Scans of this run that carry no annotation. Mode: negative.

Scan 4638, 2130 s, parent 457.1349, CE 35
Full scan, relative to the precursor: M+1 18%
162.965 (100)
213.080 (3)
233.089 (10)
293.172 (15)
397.325 (2)
411.183 (10)
439.263 (3)

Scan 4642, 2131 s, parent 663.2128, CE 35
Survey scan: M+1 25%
341.095 (10)
382.234 (8)
383.231 (9)
459.305 (17)
485.310 (7)
503.300 (100)
505.482 (23)
521.265 (13)
621.419 (28)
647.037 (9)

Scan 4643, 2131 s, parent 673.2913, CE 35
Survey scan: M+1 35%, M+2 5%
293.101 (48)
455.101 (11)
485.292 (3)
553.172 (8)
575.339 (100)
629.267 (2)
655.154 (3)

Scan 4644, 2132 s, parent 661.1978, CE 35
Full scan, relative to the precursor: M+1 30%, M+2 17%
221.117 (46)
275.186 (38)
335.217 (100)
336.195 (89)
379.129 (51)
499.356 (84)
517.225 (43)
617.155 (63)
642.404 (46)
643.228 (42)

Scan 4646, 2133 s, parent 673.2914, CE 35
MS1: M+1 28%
293.198 (39)
455.169 (9)
553.231 (4)
575.270 (100)
629.436 (3)
655.034 (4)

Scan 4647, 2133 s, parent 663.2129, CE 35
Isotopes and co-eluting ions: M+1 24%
315.209 (8)
341.141 (13)
459.346 (9)
477.335 (8)
485.192 (8)
503.283 (100)
505.402 (31)
521.262 (24)
621.357 (22)
647.304 (11)

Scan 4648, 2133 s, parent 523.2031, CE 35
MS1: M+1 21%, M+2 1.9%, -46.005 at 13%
342.047 (8)
343.153 (11)
373.340 (6)
403.444 (12)
409.251 (7)
431.369 (6)
463.421 (7)
477.352 (100)
479.159 (14)
505.275 (21)

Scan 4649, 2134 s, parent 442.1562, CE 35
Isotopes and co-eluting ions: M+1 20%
210.217 (19)
254.072 (30)
272.020 (66)
279.226 (11)
309.060 (20)
314.249 (15)
346.246 (13)
410.468 (9)
423.650 (34)
424.358 (100)

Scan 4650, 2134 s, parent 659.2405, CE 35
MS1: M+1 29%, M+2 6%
215.097 (7)
244.915 (9)
275.177 (40)
335.145 (100)
479.272 (19)
483.381 (11)
485.385 (6)
497.287 (17)
503.297 (30)
641.354 (29)

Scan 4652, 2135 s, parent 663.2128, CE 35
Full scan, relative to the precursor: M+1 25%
315.208 (8)
341.265 (16)
383.343 (17)
459.253 (13)
477.397 (10)
503.340 (100)
505.357 (36)
521.360 (25)
621.263 (28)
647.295 (15)

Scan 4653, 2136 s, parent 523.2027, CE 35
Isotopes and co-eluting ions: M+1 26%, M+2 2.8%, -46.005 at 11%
317.288 (3)
361.360 (13)
365.002 (2)
373.260 (5)
399.280 (3)
408.430 (3)
477.323 (100)
479.147 (5)
503.065 (5)
505.157 (17)

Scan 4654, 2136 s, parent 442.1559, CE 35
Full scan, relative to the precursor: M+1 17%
193.093 (36)
238.078 (23)
254.105 (47)
272.201 (100)
279.234 (21)
329.121 (32)
398.228 (77)
421.939 (24)
423.349 (52)
424.202 (48)

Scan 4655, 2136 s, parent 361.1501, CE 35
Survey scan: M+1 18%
112.962 (15)
115.042 (15)
137.127 (34)
143.059 (14)
163.008 (100)
180.969 (24)
183.010 (44)
199.166 (13)
293.268 (35)
343.191 (70)

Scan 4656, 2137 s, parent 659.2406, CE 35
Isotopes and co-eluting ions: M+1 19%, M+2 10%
215.101 (12)
245.097 (7)
275.112 (29)
335.094 (100)
479.210 (17)
483.355 (12)
497.170 (15)
503.271 (21)
615.416 (6)
641.375 (36)

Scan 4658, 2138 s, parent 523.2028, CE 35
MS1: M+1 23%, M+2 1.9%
223.207 (3)
283.208 (4)
343.290 (4)
361.254 (7)
391.265 (5)
403.346 (4)
435.327 (4)
477.306 (100)
479.052 (11)
505.386 (15)

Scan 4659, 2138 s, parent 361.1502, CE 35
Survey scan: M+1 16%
118.982 (15)
136.987 (30)
163.131 (100)
178.954 (16)
181.035 (35)
183.226 (38)
199.125 (19)
293.304 (39)
315.225 (22)
343.177 (82)

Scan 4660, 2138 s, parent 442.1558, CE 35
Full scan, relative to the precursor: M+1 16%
179.229 (17)
253.995 (85)
260.805 (13)
272.159 (100)
319.166 (15)
387.034 (17)
395.918 (14)
398.254 (68)
423.115 (23)
424.243 (93)

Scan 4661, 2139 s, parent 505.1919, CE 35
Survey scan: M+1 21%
174.974 (18)
193.107 (43)
301.168 (8)
337.144 (10)
373.151 (10)
445.215 (41)
459.222 (75)
461.251 (13)
469.267 (100)
487.345 (79)

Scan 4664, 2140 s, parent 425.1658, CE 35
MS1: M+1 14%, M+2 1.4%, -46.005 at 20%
379.185 (100)

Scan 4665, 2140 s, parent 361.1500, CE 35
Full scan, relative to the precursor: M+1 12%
118.976 (19)
137.055 (49)
163.032 (100)
179.047 (20)
181.157 (26)
183.143 (52)
199.144 (17)
293.325 (32)
315.107 (15)
343.248 (45)

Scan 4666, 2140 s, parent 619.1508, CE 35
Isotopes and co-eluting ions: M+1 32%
575.260 (100)

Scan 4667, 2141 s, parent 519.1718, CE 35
193.021 (27)
235.018 (12)
337.136 (38)
343.219 (100)
355.170 (12)
357.123 (12)
423.286 (15)
475.273 (32)
483.497 (42)
501.308 (29)

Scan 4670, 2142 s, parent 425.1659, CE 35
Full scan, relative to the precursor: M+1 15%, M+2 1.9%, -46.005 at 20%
379.271 (100)

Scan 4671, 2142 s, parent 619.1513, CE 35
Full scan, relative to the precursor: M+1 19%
575.263 (100)

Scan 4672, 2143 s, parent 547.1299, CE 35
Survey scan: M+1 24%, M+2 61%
306.203 (3)
364.355 (3)
385.122 (5)
479.167 (3)
487.291 (5)
501.219 (4)
503.217 (100)
505.357 (3)
511.073 (6)
529.313 (3)

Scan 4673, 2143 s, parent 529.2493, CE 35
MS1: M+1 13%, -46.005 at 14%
304.891 (10)
323.259 (100)
367.227 (8)
383.247 (8)
483.369 (40)
485.220 (20)
493.517 (14)
500.940 (5)
510.610 (17)
511.436 (6)

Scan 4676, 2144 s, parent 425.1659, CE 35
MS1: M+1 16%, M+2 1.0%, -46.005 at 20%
379.176 (100)

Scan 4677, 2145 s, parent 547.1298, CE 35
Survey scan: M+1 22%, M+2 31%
397.095 (4)
459.348 (2)
487.362 (5)
503.195 (100)
527.509 (2)

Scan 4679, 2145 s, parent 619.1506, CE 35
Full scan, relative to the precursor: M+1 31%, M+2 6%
575.345 (100)

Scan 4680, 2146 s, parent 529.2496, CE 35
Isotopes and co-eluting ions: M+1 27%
233.065 (8)
251.106 (7)
323.308 (89)
358.985 (16)
367.429 (20)
408.132 (9)
483.379 (100)
485.282 (8)
511.216 (17)
512.396 (18)

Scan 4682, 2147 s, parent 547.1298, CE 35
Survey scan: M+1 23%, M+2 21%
397.237 (5)
503.170 (100)

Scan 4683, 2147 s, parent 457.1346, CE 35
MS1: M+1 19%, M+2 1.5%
161.003 (4)
162.978 (100)
164.065 (16)
205.001 (13)
206.068 (2)
281.255 (3)
307.133 (2)
325.156 (14)
326.210 (4)
413.255 (3)

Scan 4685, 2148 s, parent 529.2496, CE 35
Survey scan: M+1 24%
186.918 (7)
253.059 (7)
323.214 (28)
349.048 (6)
353.314 (6)
359.134 (10)
483.417 (100)
485.251 (17)
511.262 (9)
519.895 (12)

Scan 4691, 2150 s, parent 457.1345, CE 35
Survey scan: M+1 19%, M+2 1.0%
161.052 (5)
163.007 (100)
163.990 (10)
205.008 (12)
281.066 (3)
325.207 (13)
326.187 (2)

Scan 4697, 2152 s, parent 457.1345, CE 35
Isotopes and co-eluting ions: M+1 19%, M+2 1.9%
161.019 (5)
162.999 (100)
163.993 (10)
205.042 (12)
281.101 (2)
325.124 (14)
326.213 (2)
413.262 (3)
439.223 (3)

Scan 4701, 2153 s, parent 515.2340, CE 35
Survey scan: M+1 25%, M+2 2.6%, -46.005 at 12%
184.880 (2)
245.100 (3)
469.387 (100)
471.227 (18)
479.298 (6)
485.595 (2)

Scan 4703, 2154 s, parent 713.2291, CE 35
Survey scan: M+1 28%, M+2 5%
327.242 (100)
337.181 (48)
361.051 (15)
375.227 (35)
387.328 (13)
523.244 (15)
669.209 (12)
673.330 (18)
681.276 (30)
695.288 (54)

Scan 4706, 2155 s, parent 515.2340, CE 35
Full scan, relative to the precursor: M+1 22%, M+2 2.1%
233.168 (2)
307.119 (2)
353.220 (2)
469.283 (100)
471.312 (6)
479.230 (7)

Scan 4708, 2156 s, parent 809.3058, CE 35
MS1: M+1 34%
285.977 (4)
325.131 (28)
482.445 (7)
483.408 (100)
538.338 (3)
646.336 (6)
667.491 (4)
771.250 (5)
779.638 (3)
790.795 (3)

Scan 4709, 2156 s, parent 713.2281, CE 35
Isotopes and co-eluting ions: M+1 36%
327.213 (100)
337.188 (55)
374.945 (26)
387.273 (25)
523.247 (21)
533.278 (16)
551.407 (13)
669.301 (13)
681.222 (49)
695.326 (52)

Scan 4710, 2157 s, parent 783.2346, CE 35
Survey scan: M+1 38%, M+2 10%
375.236 (27)
413.109 (9)
435.379 (13)
457.200 (100)
618.577 (9)
737.205 (28)
738.397 (10)
739.323 (89)
741.475 (11)
765.327 (20)

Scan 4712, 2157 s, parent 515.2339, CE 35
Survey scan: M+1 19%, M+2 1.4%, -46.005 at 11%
245.066 (5)
469.281 (100)
471.307 (13)
479.412 (8)
495.412 (5)
497.330 (6)

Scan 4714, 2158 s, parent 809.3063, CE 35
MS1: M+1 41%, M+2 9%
325.213 (28)
447.199 (7)
449.418 (7)
481.564 (16)
483.333 (100)
575.548 (5)
641.340 (4)
747.442 (7)
790.411 (4)
791.594 (7)

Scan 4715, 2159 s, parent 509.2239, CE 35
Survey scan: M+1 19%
373.130 (9)
423.191 (3)
463.243 (100)
465.180 (2)
491.112 (3)

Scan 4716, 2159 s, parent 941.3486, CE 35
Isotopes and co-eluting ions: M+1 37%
457.347 (41)
481.376 (11)
483.280 (100)
572.198 (5)
638.359 (9)
657.223 (7)
745.066 (9)
923.467 (7)
924.357 (9)
938.348 (5)

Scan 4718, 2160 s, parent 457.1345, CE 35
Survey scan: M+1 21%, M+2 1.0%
144.984 (3)
161.089 (7)
163.031 (100)
205.060 (14)
247.217 (2)
281.195 (3)
325.170 (22)
413.293 (4)
439.441 (4)

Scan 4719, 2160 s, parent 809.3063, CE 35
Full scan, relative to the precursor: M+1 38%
325.159 (5)
447.323 (4)
481.374 (6)
483.377 (100)
517.162 (6)
749.457 (4)
765.103 (10)
773.297 (5)
787.093 (7)
790.489 (4)

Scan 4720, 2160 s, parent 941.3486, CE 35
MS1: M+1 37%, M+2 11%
357.076 (4)
457.201 (25)
483.382 (100)
506.242 (11)
538.296 (5)
600.278 (5)
745.279 (5)
897.237 (13)
910.706 (4)
923.041 (9)

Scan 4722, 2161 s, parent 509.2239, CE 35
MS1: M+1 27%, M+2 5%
373.172 (8)
463.282 (100)
491.417 (2)

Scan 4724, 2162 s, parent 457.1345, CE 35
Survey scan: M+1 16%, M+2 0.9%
161.027 (5)
162.997 (100)
205.079 (13)
281.289 (2)
325.280 (12)
337.168 (2)
439.331 (2)

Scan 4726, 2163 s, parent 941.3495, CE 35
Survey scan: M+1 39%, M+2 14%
349.146 (4)
437.071 (4)
457.215 (17)
481.460 (8)
483.324 (100)
484.299 (3)
511.088 (5)
615.107 (6)
877.466 (5)
923.773 (5)

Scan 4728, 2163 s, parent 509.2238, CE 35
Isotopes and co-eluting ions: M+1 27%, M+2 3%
373.104 (5)
463.276 (100)
465.245 (2)
490.230 (3)
491.321 (3)

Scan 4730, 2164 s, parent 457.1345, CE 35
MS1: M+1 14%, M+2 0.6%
161.052 (6)
163.054 (100)
205.120 (13)
281.181 (3)
293.164 (2)
307.113 (3)
325.196 (14)

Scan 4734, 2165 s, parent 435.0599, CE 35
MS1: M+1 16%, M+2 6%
240.984 (100)

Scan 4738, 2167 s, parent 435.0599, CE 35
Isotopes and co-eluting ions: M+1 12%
240.990 (100)

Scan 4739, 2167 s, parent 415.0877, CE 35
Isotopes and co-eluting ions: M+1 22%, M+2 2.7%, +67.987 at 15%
136.079 (17)
148.905 (20)
209.071 (11)
235.143 (100)
251.028 (25)
253.187 (12)
267.103 (21)
369.027 (71)
371.171 (33)
397.245 (57)

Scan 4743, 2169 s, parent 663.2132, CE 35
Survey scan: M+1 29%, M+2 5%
221.054 (100)
483.249 (22)
501.250 (97)
503.338 (54)
519.317 (54)
536.188 (32)
573.242 (22)
619.276 (54)
636.380 (21)
645.291 (47)

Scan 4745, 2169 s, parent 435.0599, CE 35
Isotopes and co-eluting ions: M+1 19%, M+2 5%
240.984 (100)

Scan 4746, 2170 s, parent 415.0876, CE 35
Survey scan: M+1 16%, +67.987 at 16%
167.064 (20)
190.995 (21)
209.211 (18)
235.039 (100)
250.984 (19)
253.066 (29)
299.026 (14)
369.205 (25)
371.292 (24)
397.144 (44)

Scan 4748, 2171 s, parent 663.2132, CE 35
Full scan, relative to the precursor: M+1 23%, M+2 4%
221.013 (79)
305.169 (29)
337.153 (30)
339.318 (32)
501.303 (86)
503.340 (93)
519.470 (100)
617.080 (38)
619.377 (56)
645.370 (29)

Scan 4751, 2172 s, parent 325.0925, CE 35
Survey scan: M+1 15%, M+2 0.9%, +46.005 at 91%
118.951 (6)
120.021 (4)
163.003 (66)
163.926 (100)

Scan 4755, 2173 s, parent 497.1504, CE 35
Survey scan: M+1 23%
173.085 (7)
179.081 (2)
275.168 (4)
335.211 (35)
453.231 (100)
479.407 (2)

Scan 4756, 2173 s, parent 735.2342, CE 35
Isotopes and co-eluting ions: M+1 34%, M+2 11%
304.810 (3)
467.224 (2)
469.327 (3)
527.129 (6)
631.269 (33)
649.276 (74)
689.114 (2)
691.217 (100)

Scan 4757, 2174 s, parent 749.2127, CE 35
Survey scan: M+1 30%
221.043 (4)
304.868 (7)
381.047 (15)
423.186 (5)
441.182 (4)
465.107 (4)
544.957 (7)
663.223 (6)
687.594 (5)
705.154 (100)

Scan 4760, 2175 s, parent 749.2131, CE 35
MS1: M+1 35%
221.132 (5)
304.773 (6)
339.114 (5)
381.222 (17)
399.327 (4)
423.126 (11)
465.123 (4)
527.176 (7)
544.648 (4)
705.319 (100)

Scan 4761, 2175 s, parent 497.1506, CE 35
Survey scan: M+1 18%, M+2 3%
173.132 (12)
245.031 (2)
275.146 (8)
335.102 (36)
453.219 (100)

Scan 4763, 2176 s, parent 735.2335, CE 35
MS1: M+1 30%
469.319 (2)
545.071 (3)
631.180 (37)
649.248 (75)
673.126 (3)
689.283 (5)
691.243 (100)

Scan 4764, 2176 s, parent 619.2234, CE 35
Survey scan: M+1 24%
253.947 (18)
272.223 (26)
293.132 (23)
303.239 (13)
385.217 (17)
421.446 (23)
557.354 (45)
575.284 (100)
600.317 (32)
601.369 (41)

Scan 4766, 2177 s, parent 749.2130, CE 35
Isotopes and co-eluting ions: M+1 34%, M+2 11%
220.814 (5)
339.071 (4)
381.139 (12)
423.163 (8)
441.130 (6)
442.927 (9)
465.236 (4)
527.168 (5)
663.235 (5)
705.220 (100)

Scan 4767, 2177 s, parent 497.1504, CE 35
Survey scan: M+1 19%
173.090 (15)
245.098 (5)
275.161 (11)
335.136 (46)
453.325 (100)

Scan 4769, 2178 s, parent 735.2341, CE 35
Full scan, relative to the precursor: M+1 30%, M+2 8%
305.046 (3)
485.173 (2)
526.917 (2)
631.287 (34)
649.255 (76)
691.200 (100)
716.257 (2)

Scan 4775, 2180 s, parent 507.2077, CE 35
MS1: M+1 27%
174.937 (5)
325.062 (7)
327.160 (4)
345.112 (6)
427.317 (4)
447.327 (12)
460.728 (6)
461.372 (100)
463.250 (4)
489.347 (19)

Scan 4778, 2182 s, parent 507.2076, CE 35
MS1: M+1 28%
175.037 (4)
325.183 (3)
345.174 (3)
427.368 (4)
445.272 (3)
447.178 (8)
460.769 (10)
461.385 (100)
463.209 (3)
489.406 (12)

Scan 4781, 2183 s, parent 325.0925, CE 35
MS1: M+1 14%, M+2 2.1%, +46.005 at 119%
119.026 (7)
162.996 (100)

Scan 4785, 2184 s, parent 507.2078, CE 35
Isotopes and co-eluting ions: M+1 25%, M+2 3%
174.991 (3)
345.200 (4)
447.373 (8)
461.243 (100)
471.445 (2)
489.187 (9)

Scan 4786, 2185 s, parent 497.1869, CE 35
173.067 (23)
245.044 (5)
275.141 (16)
335.098 (63)
453.276 (100)

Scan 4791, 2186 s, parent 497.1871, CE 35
173.095 (24)
245.046 (3)
275.079 (13)
335.202 (61)
453.303 (100)
479.380 (2)

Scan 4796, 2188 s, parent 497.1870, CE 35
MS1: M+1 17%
173.084 (32)
244.909 (5)
275.126 (20)
335.094 (81)
451.256 (3)
453.212 (100)
479.313 (2)

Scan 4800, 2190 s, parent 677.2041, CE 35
633.332 (100)
639.299 (8)

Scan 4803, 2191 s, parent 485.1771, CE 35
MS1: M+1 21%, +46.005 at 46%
146.054 (6)
161.012 (25)
175.012 (12)
189.042 (66)
203.141 (28)
221.083 (11)
305.223 (100)
323.133 (18)
457.350 (9)
467.311 (19)

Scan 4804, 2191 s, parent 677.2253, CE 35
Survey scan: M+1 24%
221.089 (4)
305.283 (2)
322.980 (2)
633.369 (100)
639.224 (9)
659.428 (3)

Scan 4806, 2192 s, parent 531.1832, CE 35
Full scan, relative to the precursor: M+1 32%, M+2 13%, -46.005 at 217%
164.983 (6)
219.134 (16)
327.327 (8)
369.146 (9)
387.121 (10)
403.302 (18)
445.336 (8)
485.219 (24)
487.189 (100)
513.400 (11)

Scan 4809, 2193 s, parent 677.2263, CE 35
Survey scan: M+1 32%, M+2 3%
221.167 (5)
262.710 (2)
305.220 (2)
383.232 (4)
395.186 (2)
614.208 (3)
633.335 (100)
639.289 (13)
641.355 (5)
659.277 (3)

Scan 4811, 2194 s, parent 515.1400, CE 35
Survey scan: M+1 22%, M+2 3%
174.957 (13)
177.061 (66)
193.113 (26)
217.005 (16)
337.167 (100)
339.190 (38)
355.268 (22)
471.164 (75)
479.358 (34)
497.049 (34)

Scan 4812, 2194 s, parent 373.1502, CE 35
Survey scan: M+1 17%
121.036 (13)
125.946 (12)
164.998 (30)
285.115 (14)
293.158 (18)
310.208 (6)
326.203 (8)
327.114 (100)
329.050 (47)
355.273 (10)

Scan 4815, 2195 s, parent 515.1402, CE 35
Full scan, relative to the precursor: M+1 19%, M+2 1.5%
174.950 (14)
177.093 (51)
193.035 (27)
215.008 (22)
337.118 (100)
339.278 (18)
355.112 (24)
471.251 (26)
479.381 (19)
497.162 (26)

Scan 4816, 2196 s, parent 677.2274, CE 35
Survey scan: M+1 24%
221.153 (8)
233.132 (3)
383.321 (3)
485.246 (3)
548.165 (3)
632.695 (9)
633.397 (100)
639.187 (17)
641.259 (7)
659.406 (2)

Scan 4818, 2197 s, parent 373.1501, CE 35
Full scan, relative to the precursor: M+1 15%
164.940 (17)
211.122 (25)
216.004 (9)
283.325 (9)
287.238 (35)
325.094 (9)
327.202 (100)
329.267 (28)
337.085 (9)
355.240 (16)

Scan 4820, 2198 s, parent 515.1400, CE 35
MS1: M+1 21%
177.094 (27)
193.130 (30)
215.086 (17)
277.303 (10)
337.156 (100)
339.143 (28)
355.160 (14)
471.270 (40)
479.322 (17)
497.191 (51)

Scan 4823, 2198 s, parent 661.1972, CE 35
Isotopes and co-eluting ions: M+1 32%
305.104 (19)
379.312 (23)
455.277 (25)
481.202 (27)
499.319 (73)
593.263 (100)
599.041 (61)
617.278 (85)
625.221 (23)
643.119 (52)

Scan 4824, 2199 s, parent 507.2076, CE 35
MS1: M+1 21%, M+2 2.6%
161.123 (3)
175.069 (5)
331.201 (3)
445.223 (4)
447.200 (7)
461.278 (82)
462.260 (100)
463.327 (5)
489.306 (12)
490.352 (5)

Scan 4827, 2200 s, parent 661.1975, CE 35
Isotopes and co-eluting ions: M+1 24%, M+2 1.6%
322.977 (11)
379.239 (30)
397.228 (11)
499.181 (25)
517.321 (14)
593.324 (100)
599.128 (18)
617.243 (25)
625.233 (20)
643.409 (16)

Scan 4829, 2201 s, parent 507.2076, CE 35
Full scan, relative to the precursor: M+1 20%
462.231 (100)

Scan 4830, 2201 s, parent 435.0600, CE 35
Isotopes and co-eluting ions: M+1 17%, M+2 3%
241.010 (100)
389.275 (4)

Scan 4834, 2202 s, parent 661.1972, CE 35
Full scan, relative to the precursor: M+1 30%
305.198 (10)
322.945 (9)
379.287 (8)
397.169 (10)
499.095 (19)
517.340 (15)
593.232 (100)
599.261 (12)
617.298 (31)
643.054 (16)

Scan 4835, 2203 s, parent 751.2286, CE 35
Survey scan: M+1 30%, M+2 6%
707.299 (100)

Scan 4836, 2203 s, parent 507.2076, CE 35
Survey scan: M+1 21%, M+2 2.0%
174.961 (5)
389.306 (5)
447.283 (7)
448.280 (4)
461.249 (79)
462.275 (100)
464.080 (3)
485.673 (3)
489.250 (11)
490.049 (4)

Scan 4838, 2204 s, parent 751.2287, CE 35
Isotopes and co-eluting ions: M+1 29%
707.331 (100)

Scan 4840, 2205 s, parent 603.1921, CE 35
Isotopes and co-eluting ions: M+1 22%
189.095 (2)
413.191 (13)
431.185 (100)
465.291 (3)
585.270 (14)

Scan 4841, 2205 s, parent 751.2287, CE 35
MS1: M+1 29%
708.272 (100)

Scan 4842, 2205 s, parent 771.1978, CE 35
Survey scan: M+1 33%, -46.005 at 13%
563.332 (50)
595.510 (40)
608.550 (69)
609.333 (68)
684.349 (39)
703.310 (59)
724.992 (100)
727.339 (90)
732.238 (49)
748.783 (58)

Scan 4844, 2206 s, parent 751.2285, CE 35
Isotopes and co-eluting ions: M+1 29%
707.310 (100)

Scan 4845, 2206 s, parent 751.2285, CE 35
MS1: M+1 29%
707.432 (5)
708.341 (100)

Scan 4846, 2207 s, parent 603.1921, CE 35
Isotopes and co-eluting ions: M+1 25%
413.283 (13)
431.216 (100)
465.221 (4)
585.331 (15)

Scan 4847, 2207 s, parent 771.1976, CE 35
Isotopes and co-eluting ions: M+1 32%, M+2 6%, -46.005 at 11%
384.912 (18)
609.410 (27)
656.758 (26)
691.407 (17)
724.863 (23)
726.437 (18)
727.410 (33)
731.498 (24)
752.464 (100)
753.503 (27)

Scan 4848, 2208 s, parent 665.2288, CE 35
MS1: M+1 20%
341.080 (31)
383.210 (100)
413.400 (6)
443.275 (7)
485.416 (10)
503.326 (36)
521.313 (8)
545.344 (42)
621.279 (14)
647.286 (14)

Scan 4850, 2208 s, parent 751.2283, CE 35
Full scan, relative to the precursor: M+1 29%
708.248 (100)

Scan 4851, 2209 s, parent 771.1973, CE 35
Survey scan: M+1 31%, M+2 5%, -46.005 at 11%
307.244 (24)
528.541 (22)
608.791 (38)
650.237 (24)
724.898 (39)
726.514 (45)
735.308 (41)
750.226 (27)
752.394 (64)
753.521 (100)

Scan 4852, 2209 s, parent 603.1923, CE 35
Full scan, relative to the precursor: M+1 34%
413.259 (14)
431.185 (100)
465.252 (2)
585.229 (12)

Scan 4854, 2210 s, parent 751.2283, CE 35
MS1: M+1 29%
707.292 (4)
709.277 (100)

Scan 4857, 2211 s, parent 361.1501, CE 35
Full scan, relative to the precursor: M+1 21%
167.096 (6)
181.110 (35)
183.169 (18)
199.156 (3)
211.176 (2)
317.328 (3)
329.205 (52)
343.218 (100)

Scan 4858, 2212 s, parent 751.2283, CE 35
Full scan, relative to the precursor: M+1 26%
707.375 (5)
708.601 (10)
709.345 (100)

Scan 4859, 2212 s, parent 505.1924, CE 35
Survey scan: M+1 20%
179.021 (16)
221.031 (27)
343.277 (11)
384.337 (14)
445.310 (23)
459.242 (100)
461.313 (20)
485.302 (18)
486.309 (11)
487.239 (17)

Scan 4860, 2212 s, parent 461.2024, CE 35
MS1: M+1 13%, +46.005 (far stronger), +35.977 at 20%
148.972 (7)
160.880 (3)
191.039 (6)
233.041 (25)
263.218 (5)
293.177 (100)
415.272 (7)
417.304 (4)
443.263 (10)

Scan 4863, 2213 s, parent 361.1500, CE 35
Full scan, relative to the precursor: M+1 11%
167.182 (5)
181.126 (32)
183.105 (18)
199.124 (2)
211.184 (3)
317.224 (4)
329.241 (66)
343.195 (100)

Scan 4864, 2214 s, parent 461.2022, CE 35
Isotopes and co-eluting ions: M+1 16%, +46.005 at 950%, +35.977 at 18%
148.905 (9)
161.020 (5)
191.121 (12)
233.129 (24)
263.230 (9)
293.093 (100)
415.270 (5)
416.754 (4)
417.463 (5)
443.166 (9)

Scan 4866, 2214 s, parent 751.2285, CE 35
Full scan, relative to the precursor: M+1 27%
707.294 (5)
709.358 (100)

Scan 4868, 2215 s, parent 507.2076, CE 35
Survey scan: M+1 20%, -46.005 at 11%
461.271 (100)

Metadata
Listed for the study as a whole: Petroselinum crispum, blank sample
Acquired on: LTQ-FT (Thermo Fisher Scientific)
Sample: cultivar: Paramount; tissue: root; organism: Petroselinum crispum; treatment: cultivation shelf grown
Dataset: LC-MS analysis of parsley
